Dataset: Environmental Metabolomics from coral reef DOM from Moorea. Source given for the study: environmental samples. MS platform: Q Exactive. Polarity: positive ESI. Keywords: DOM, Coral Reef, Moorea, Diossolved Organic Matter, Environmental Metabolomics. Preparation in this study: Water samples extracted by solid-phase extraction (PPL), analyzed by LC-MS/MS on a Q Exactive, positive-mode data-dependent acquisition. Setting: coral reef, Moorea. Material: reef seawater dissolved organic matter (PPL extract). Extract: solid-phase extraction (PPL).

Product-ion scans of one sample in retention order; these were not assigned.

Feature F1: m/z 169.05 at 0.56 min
164.0403;35|151.0352;33|146.0297;333|136.0454;56|128.0191;999|118.0348;172|110.0086;125|105.0032;94|
100.0242;219|86.9926;48|82.0138;52

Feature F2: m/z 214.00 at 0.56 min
190.9888;999|187.9832;37|182.9958;77|172.9783;100|171.9883;35|162.9942;97|141.0005;41|128.0193;111|
100.0245;36

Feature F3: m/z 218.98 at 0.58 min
200.9731;798|195.9583;31|190.9889;999|190.9535;159|182.9617;44|172.9776;117|172.9430;167|162.9940;190|
153.0096;83|134.9989;171|128.0195;50|84.9599;68

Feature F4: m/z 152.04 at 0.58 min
152.0364;32|150.0068;100|149.0081;96|147.0309;141|141.0014;184|140.0027;178|138.0005;85|131.9961;62|
130.9973;66|129.0204;999|128.9954;90|128.0193;193|124.0147;50|119.0359;141|118.0349;39|111.0095;107|
106.0040;270|105.0033;108|101.0252;480|100.0243;152|87.9934;95|86.9927;39|83.0145;90|82.0139;31

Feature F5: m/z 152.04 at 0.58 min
152.0365;34|150.0069;69|149.0081;58|147.0310;171|146.0298;32|141.0015;88|140.0028;78|138.0006;56|
129.0205;999|128.9955;42|128.0193;194|124.0148;57|119.0359;154|118.0350;46|111.0096;100|106.0041;270|
105.0033;109|101.0252;488|100.0244;151|87.9934;99|86.9928;40|83.0145;83|82.0140;31

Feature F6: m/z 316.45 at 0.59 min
293.9301;37|292.9272;112|274.9167;37|270.9456;59|265.9665;31|214.0050;55|200.8590;38|198.8623;87|
190.9889;104|140.9034;61|96.9219;82|82.9451;717|80.9481;999

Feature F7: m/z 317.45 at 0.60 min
294.9255;271|293.9590;77|293.9290;204|276.9156;194|271.9481;100|270.9457;558|265.9662;221|247.9555;66|
243.9537;58|242.9512;201|215.0064;54|214.0053;419|202.1415;60|191.9897;296|190.9887;999|172.9781;113|
165.9629;52|96.9219;262|82.9451;301|80.9480;366

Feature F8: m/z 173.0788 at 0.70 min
173.0786;999|159.0173;46|150.0056;22|149.9405;32|141.0078;40|136.0011;572|117.9905;666|99.9799;67

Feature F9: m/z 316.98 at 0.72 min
293.9615;114|293.9280;47|270.9455;366|265.9667;199|260.9613;50|247.9562;37|242.9507;214|224.9398;32|
214.0049;341|190.9889;999|172.9783;103

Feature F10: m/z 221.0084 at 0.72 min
221.0081;41|202.9972;91|197.9919;967|179.9813;999|118.0350;155|100.0244;472|82.0140;121

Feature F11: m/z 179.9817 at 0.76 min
179.9810;437|162.0909;95|157.0456;59|157.0182;50|150.0070;55|147.9916;60|134.0300;89|118.0349;334|
100.0244;999|96.9953;216|84.9598;54|82.0140;169

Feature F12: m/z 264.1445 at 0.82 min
258.9265;187|240.9087;727|223.0227;139|222.9001;466|165.9046;119|164.9206;999|141.9108;138|84.9599;243|
80.9482;946
